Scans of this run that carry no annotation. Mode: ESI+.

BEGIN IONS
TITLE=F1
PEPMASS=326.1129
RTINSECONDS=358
77.042 3
95.052 4
105.036 84
106.040 7
149.063 100
150.067 8
181.037 6
199.049 15
225.065 11
303.078 6
END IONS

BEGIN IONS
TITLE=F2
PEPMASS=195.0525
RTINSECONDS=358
77.041 16
95.051 33
105.039 100
106.040 11
135.045 21
160.993 24
165.996 7
179.006 65
END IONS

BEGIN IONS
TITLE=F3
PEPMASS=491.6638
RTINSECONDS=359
105.036 44
149.063 68
215.027 10
285.070 9
334.102 100
335.105 13
371.086 15
389.097 9
475.114 36
476.117 10
END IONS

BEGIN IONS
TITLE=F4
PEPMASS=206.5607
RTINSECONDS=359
77.041 13
95.051 15
105.037 100
106.040 6
117.004 6
160.994 21
179.005 57
184.008 5
197.015 81
198.020 6
END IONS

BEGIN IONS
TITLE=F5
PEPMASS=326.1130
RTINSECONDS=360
95.052 4
105.036 80
106.040 6
149.063 100
150.066 10
181.037 5
199.049 12
207.054 4
225.065 10
303.076 5
END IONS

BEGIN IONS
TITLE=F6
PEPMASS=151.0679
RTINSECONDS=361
77.041 26
78.045 3
95.052 31
96.055 4
105.038 100
106.041 16
149.063 16
END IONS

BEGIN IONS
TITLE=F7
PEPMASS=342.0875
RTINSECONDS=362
105.036 100
106.040 7
149.063 65
150.987 20
163.078 18
168.998 9
195.014 10
212.987 17
239.004 18
283.032 18
END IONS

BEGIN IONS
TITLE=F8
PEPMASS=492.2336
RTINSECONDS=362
105.036 55
149.063 78
215.026 12
285.069 11
334.102 100
335.104 11
371.085 17
389.097 10
475.113 36
476.117 10
END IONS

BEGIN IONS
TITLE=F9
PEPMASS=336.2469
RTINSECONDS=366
105.038 67
149.063 68
215.026 66
227.062 45
229.113 39
245.073 96
247.091 33
247.125 96
263.082 43
265.135 100
END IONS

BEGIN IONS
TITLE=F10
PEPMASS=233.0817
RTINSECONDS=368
105.037 28
131.002 29
149.014 36
153.025 26
171.036 33
189.047 96
201.050 31
207.057 26
209.051 47
227.062 100
END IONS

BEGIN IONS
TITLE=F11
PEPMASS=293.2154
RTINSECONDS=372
91.056 10
95.051 30
119.088 8
121.066 11
133.104 10
151.115 100
152.119 8
163.115 8
165.132 8
293.216 92
END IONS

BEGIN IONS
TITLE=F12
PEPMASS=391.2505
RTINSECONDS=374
125.100 2
215.061 2
233.076 4
245.073 2
247.089 3
263.090 2
349.176 3
367.187 2
389.237 5
391.250 100
END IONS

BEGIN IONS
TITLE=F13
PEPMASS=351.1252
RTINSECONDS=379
79.057 8
107.088 7
151.112 9
247.088 7
277.134 9
311.195 13
329.205 10
349.198 9
349.241 13
351.126 100
END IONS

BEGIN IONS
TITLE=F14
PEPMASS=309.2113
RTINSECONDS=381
123.046 15
133.105 3
151.079 3
178.127 3
179.110 8
193.125 100
194.129 12
207.138 5
245.075 3
309.211 4
END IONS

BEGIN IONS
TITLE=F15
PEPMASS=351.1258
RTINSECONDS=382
95.051 8
107.089 11
133.104 9
151.114 15
247.087 9
277.135 16
311.193 13
329.202 12
349.236 19
351.126 100
END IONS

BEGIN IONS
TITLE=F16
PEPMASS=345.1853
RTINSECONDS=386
95.089 7
105.036 93
163.078 62
164.080 7
209.074 8
211.061 8
215.051 11
233.057 8
289.123 43
345.185 100
END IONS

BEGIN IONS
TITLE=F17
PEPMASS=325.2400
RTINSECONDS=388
98.986 8
109.008 14
137.003 100
138.982 10
155.015 11
156.992 13
197.013 7
211.076 8
215.027 10
325.238 19
END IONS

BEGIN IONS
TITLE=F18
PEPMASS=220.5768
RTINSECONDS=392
77.041 13
95.051 15
105.037 75
117.005 8
160.994 26
179.005 46
197.016 69
203.064 7
215.026 100
217.079 8
END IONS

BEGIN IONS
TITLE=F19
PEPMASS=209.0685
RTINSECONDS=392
77.041 13
95.053 25
105.037 100
151.072 14
160.994 19
179.005 38
185.051 16
197.016 56
199.069 13
203.062 18
END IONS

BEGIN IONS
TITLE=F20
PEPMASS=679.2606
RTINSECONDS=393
335.195 9
336.198 2
337.111 100
338.113 21
339.116 3
353.206 8
365.142 68
366.145 14
659.336 4
677.348 4
END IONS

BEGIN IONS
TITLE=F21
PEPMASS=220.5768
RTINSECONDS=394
95.051 19
105.038 72
106.041 11
150.987 9
160.995 20
179.005 52
197.015 72
203.062 10
215.027 100
217.080 26
END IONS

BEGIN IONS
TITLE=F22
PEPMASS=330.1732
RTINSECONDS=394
95.088 17
105.036 100
106.038 14
149.063 62
160.994 19
179.005 39
197.015 54
215.026 69
217.080 14
283.132 10
END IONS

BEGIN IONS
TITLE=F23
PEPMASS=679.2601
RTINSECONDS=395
335.195 8
337.110 100
338.113 21
353.205 7
365.142 63
366.145 15
659.334 4
676.412 3
677.348 4
677.419 2
END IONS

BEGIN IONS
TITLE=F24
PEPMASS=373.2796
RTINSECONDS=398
97.069 10
109.067 25
121.105 10
149.062 15
163.079 12
245.070 9
288.991 9
371.170 47
371.282 100
373.280 9
END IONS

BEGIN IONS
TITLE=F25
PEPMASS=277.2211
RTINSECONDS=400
93.072 32
95.089 23
105.073 19
107.088 28
133.105 15
160.995 22
179.006 58
197.015 78
215.028 100
273.143 49
END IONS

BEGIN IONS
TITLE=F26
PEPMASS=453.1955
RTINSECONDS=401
105.036 8
163.080 6
197.015 3
215.028 3
331.157 24
332.161 4
450.295 6
451.270 4
451.311 8
453.195 100
END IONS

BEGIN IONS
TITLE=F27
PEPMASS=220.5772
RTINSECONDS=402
77.041 12
95.052 15
105.037 94
160.994 20
163.079 4
179.006 50
197.016 90
198.020 4
215.027 100
216.030 7
END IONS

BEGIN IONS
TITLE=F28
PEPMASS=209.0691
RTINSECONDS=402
77.042 11
95.052 19
105.037 100
117.004 10
160.994 21
171.036 7
179.007 48
189.048 9
197.016 79
203.064 9
END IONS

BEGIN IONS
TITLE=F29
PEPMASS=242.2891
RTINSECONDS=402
71.086 12
95.052 15
105.037 80
150.988 9
160.995 27
179.007 44
197.017 93
215.026 100
216.029 19
242.288 38
END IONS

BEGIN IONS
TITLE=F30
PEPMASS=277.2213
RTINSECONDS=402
79.057 9
93.072 20
95.087 10
107.089 10
121.104 11
160.994 13
179.006 49
197.016 71
215.027 100
273.143 13
END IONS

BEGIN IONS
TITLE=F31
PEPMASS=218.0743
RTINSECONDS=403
77.041 7
95.054 12
105.037 69
106.038 6
117.004 9
150.987 9
160.995 14
179.006 24
197.017 66
215.028 100
END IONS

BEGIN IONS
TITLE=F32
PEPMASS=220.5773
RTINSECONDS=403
77.042 8
95.052 16
105.037 87
106.039 6
117.003 5
160.995 26
179.006 43
197.016 69
215.028 100
216.030 6
END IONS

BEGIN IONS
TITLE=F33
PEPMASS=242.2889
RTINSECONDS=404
77.042 12
95.053 11
105.037 100
106.040 11
160.995 16
179.006 44
197.016 65
215.027 91
233.037 11
242.290 46
END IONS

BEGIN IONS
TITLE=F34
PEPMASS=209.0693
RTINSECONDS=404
77.042 15
95.052 23
105.037 100
117.004 9
150.065 11
160.994 29
179.005 52
189.049 14
193.043 13
197.016 63
END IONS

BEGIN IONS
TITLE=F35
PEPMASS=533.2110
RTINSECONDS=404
105.036 90
163.079 100
215.027 13
301.115 33
362.135 84
381.108 15
399.119 51
503.147 97
504.150 29
521.157 28
END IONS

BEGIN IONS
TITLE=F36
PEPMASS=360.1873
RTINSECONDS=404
95.052 2
105.036 100
106.040 7
160.994 4
163.079 81
164.083 7
179.005 9
197.016 14
215.027 22
319.055 2
END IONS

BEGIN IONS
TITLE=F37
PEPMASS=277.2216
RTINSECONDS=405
81.037 23
81.073 18
93.073 26
95.052 18
95.088 22
105.073 23
107.088 18
179.005 35
197.017 75
215.028 100
END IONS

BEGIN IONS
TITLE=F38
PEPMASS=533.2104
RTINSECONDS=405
105.036 88
163.079 100
215.027 13
301.116 33
362.135 78
381.108 17
399.119 56
503.147 94
504.150 29
521.158 30
END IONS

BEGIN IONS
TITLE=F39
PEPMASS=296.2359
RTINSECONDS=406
81.036 52
81.072 43
91.057 32
95.052 45
107.088 33
133.105 45
151.115 100
165.130 48
197.016 47
215.028 49
END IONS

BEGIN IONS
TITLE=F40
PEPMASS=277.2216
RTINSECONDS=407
81.036 38
81.073 29
91.060 23
93.073 40
95.051 25
107.088 28
179.005 61
197.017 86
215.027 100
273.141 23
END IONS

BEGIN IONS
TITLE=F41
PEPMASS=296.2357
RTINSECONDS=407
81.037 70
81.073 52
95.052 40
95.089 31
105.073 33
107.089 42
133.105 38
151.115 100
165.131 65
215.027 37
END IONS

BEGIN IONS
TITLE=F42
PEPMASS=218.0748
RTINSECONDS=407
77.042 8
95.051 13
105.038 61
150.986 11
160.996 17
171.036 7
179.005 46
197.017 66
215.026 100
216.032 7
END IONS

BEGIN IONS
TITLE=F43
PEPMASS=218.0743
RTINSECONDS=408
77.041 7
95.051 12
98.989 6
105.037 53
150.066 6
150.988 6
160.995 14
179.005 42
197.015 55
215.027 100
END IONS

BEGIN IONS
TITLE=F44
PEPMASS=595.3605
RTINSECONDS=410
89.063 3
133.088 4
180.106 3
247.209 3
301.160 9
451.239 3
592.419 3
593.354 25
593.687 20
595.360 100
END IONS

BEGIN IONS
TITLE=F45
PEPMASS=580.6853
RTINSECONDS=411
89.063 4
133.089 5
177.116 4
451.239 4
577.345 3
578.373 11
578.678 30
578.878 6
579.013 28
580.684 100
END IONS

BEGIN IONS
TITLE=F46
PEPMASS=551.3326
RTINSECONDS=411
89.063 3
133.089 6
407.212 5
451.237 5
495.263 3
548.340 4
548.379 5
549.327 43
549.661 32
551.332 100
END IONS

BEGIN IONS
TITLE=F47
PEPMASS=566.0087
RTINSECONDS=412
89.062 5
133.089 6
562.410 6
562.498 5
563.362 8
563.412 10
563.505 6
564.002 39
564.336 34
566.009 100
END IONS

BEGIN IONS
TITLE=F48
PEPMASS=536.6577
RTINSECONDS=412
89.063 6
133.089 9
337.212 8
407.212 6
451.239 6
534.349 31
534.651 66
534.850 18
534.985 53
536.657 100
END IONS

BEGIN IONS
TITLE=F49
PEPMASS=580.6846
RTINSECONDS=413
133.089 7
209.082 5
337.212 16
355.222 5
451.237 4
578.376 14
578.678 34
578.877 6
579.013 32
580.684 100
END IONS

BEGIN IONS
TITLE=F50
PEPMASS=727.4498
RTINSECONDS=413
89.063 1
133.089 3
166.095 1
177.117 2
247.211 2
291.238 2
724.442 3
724.944 3
725.449 2
727.450 100
END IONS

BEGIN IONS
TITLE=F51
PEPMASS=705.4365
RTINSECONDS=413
133.089 3
177.116 1
247.210 2
291.239 2
337.212 2
365.144 1
702.428 4
702.929 3
703.432 2
705.436 100
END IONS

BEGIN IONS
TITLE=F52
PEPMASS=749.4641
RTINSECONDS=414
133.090 3
144.080 2
177.117 2
247.210 2
291.237 2
451.238 1
746.454 4
746.960 3
747.464 2
749.464 100
END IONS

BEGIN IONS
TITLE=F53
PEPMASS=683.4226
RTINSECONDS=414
89.063 2
133.089 3
144.081 1
177.117 1
247.211 2
291.239 1
680.413 4
680.915 3
681.420 2
683.423 100
END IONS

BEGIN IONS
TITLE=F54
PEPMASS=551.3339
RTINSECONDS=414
89.063 5
133.089 4
144.081 3
247.212 4
451.240 4
548.337 4
548.381 5
549.329 42
549.661 30
551.336 100
END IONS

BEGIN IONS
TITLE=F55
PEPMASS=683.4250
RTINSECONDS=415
89.063 2
133.090 3
144.081 1
177.117 1
247.212 2
451.240 1
680.418 4
680.918 3
681.426 2
683.425 100
END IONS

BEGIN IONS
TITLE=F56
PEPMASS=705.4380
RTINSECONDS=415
89.063 1
133.090 3
144.082 1
177.117 2
247.213 2
291.239 1
702.429 4
702.932 3
703.437 2
705.439 100
END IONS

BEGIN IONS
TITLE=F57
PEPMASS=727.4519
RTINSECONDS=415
89.063 1
133.090 3
144.081 1
177.117 2
247.213 2
291.239 2
724.445 3
724.947 3
725.453 2
727.452 100
END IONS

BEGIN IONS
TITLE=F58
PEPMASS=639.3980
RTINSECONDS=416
89.063 2
133.090 2
177.117 1
247.212 2
337.213 1
451.241 1
636.387 5
636.891 4
637.388 2
639.398 100
END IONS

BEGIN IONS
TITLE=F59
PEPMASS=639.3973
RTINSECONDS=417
89.063 1
133.090 2
177.118 1
247.212 2
407.212 1
451.240 1
636.389 5
636.889 4
637.385 3
639.398 100
END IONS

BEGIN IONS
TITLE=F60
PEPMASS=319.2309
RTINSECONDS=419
149.063 17
171.034 7
189.048 10
227.062 28
245.074 42
263.085 20
275.159 9
277.098 8
317.215 14
319.231 100
END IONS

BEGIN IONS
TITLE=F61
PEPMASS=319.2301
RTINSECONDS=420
121.068 6
189.048 11
201.048 6
216.123 6
227.063 24
245.075 50
251.088 6
263.086 27
317.209 7
319.231 100
END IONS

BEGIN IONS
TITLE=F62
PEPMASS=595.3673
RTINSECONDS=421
89.062 1
133.090 2
177.116 1
279.237 1
297.246 6
319.230 1
592.358 6
592.864 4
593.366 5
595.368 100
END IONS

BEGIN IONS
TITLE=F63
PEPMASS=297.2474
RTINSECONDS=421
81.073 35
93.072 12
95.088 45
109.104 27
135.119 15
155.146 14
169.126 58
169.163 32
183.142 100
251.242 15
END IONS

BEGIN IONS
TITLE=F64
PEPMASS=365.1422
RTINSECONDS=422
89.062 6
105.037 7
147.121 6
215.030 5
241.219 6
243.106 10
353.206 10
357.233 6
363.257 8
365.141 100
END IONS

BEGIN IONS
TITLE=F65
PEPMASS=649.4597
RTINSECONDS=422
337.110 10
338.113 2
351.258 1
353.204 1
369.181 1
371.215 1
646.398 1
646.886 1
647.397 2
649.460 100
END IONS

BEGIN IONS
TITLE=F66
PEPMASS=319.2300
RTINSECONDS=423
81.075 5
95.088 4
121.104 3
149.064 6
183.140 3
227.104 3
229.078 3
245.076 3
317.206 7
319.230 100
END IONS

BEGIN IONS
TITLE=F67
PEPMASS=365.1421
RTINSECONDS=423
89.062 8
207.060 8
241.222 4
243.100 7
251.088 4
277.098 5
353.205 5
362.743 10
363.251 8
365.143 100
END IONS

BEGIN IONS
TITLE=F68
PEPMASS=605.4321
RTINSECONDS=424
133.089 1
307.229 1
319.230 2
602.216 2
602.368 1
603.219 1
603.384 2
605.433 100
END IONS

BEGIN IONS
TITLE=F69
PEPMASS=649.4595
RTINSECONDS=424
337.110 11
338.114 2
353.205 1
353.275 1
369.178 1
371.219 1
646.401 5
646.902 3
647.406 3
649.459 100
END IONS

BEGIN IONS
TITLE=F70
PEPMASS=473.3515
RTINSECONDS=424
449.261 1
471.304 1
473.352 100
END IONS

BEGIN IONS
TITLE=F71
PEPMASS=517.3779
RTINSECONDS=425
133.088 1
515.330 2
515.371 2
517.380 100
END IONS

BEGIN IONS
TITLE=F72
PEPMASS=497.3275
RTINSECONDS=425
89.062 2
98.987 2
133.090 3
155.013 7
241.222 2
449.265 8
494.320 9
494.823 5
495.324 6
497.328 100
END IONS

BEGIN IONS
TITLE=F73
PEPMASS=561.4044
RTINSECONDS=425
133.088 1
559.350 2
561.406 100
END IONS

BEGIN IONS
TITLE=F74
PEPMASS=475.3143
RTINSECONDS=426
472.306 3
472.806 3
473.353 100
475.315 25
END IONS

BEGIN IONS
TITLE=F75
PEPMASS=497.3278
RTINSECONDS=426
89.062 2
98.987 1
133.088 2
155.013 4
177.115 1
241.219 2
494.320 9
494.821 8
495.321 4
497.328 100
END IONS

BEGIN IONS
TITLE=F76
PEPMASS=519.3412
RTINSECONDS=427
516.332 5
516.834 4
517.379 100
519.341 67
END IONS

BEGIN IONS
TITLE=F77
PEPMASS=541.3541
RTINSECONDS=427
89.062 1
133.088 2
177.115 1
241.221 1
277.100 1
538.347 7
538.848 5
539.358 3
539.848 1
541.355 100
END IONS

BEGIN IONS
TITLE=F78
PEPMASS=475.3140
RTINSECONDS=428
472.306 10
472.807 7
473.353 100
475.314 66
END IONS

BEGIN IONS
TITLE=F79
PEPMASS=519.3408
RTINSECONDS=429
89.062 1
133.088 2
184.076 1
516.333 8
516.834 5
517.379 54
519.342 100
END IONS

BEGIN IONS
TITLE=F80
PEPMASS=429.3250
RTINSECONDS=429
89.062 1
251.084 2
277.099 2
339.226 7
340.231 3
357.239 5
358.240 2
375.251 1
406.268 2
429.326 100
END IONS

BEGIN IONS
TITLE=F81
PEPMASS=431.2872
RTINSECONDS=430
89.062 2
251.084 3
277.100 3
428.279 19
428.781 17
429.326 100
431.288 35
END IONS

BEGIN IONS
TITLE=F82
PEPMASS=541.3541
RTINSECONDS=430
89.063 1
133.089 2
144.081 1
166.093 1
177.116 1
241.220 1
538.347 7
538.848 5
539.353 4
541.355 100
END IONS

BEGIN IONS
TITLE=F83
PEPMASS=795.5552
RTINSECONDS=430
793.541 2
795.556 100
END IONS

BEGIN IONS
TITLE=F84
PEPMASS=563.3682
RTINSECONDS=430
89.062 1
133.088 2
560.360 6
560.860 4
561.405 49
563.369 100
END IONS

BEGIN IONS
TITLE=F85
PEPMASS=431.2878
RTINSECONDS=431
207.057 4
233.073 4
251.084 4
277.100 4
406.265 4
406.766 2
428.279 29
428.780 29
429.325 100
431.288 50
END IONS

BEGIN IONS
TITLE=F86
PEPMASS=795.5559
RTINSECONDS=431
793.541 1
795.556 100
END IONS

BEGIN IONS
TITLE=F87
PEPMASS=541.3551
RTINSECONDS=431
89.062 1
133.089 2
177.116 1
289.165 1
363.169 1
538.346 8
538.847 4
539.347 3
539.849 1
541.355 100
END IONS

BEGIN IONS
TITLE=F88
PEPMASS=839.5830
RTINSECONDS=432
837.565 1
839.582 100
END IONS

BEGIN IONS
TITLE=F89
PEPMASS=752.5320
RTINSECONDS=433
749.512 2
752.532 100
END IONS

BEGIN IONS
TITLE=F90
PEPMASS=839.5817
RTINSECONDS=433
837.563 1
839.582 100
END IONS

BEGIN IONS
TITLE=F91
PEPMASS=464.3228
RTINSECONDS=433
85.103 35
89.062 100
133.088 79
233.073 35
251.084 38
277.103 41
333.194 34
415.192 45
433.199 37
439.269 61
END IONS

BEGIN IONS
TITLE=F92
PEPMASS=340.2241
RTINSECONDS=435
161.068 9
163.031 7
183.081 8
207.057 19
233.074 20
251.084 31
277.101 21
318.210 10
321.128 11
340.224 100
END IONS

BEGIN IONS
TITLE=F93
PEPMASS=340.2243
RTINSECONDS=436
105.036 7
163.032 10
183.082 10
207.057 24
233.074 19
251.085 28
277.100 20
318.211 16
321.125 8
340.225 100
END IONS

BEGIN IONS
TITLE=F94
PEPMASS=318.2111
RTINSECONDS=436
161.068 16
163.030 16
183.082 15
205.094 12
207.058 31
233.074 21
251.083 40
277.100 32
296.198 13
318.211 100
END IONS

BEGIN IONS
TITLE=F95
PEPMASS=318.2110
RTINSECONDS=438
161.068 17
163.031 14
183.081 16
205.095 11
207.057 32
233.074 32
251.084 39
277.100 25
296.198 16
318.212 100
END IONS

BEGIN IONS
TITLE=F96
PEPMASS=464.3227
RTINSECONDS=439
85.103 23
89.062 100
133.089 94
165.094 23
177.116 37
274.184 16
289.169 17
318.212 25
333.196 22
389.264 18
END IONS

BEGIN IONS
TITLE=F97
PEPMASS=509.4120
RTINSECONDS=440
85.104 25
89.062 84
133.089 100
177.115 33
251.085 15
274.183 20
296.198 17
327.205 14
475.316 14
507.333 14
END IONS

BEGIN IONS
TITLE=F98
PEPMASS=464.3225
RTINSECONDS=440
85.104 33
89.063 100
133.089 95
177.115 47
252.172 24
296.197 29
333.192 25
389.264 24
415.282 28
433.290 25
END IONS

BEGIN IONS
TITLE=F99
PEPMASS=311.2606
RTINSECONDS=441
95.089 5
105.037 15
149.062 24
181.037 4
245.074 4
261.122 4
275.196 4
293.208 4
301.210 4
311.260 100
END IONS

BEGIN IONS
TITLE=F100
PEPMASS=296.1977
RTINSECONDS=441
161.068 26
163.031 26
181.041 23
183.082 26
189.047 20
207.058 36
233.073 36
251.084 44
277.101 38
296.198 100
END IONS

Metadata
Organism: Homo sapiens
Mass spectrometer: impact
Run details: method: C18 RP-UHPLC, positive mode, Bruker Maxis Impact; material: Urine
Dataset: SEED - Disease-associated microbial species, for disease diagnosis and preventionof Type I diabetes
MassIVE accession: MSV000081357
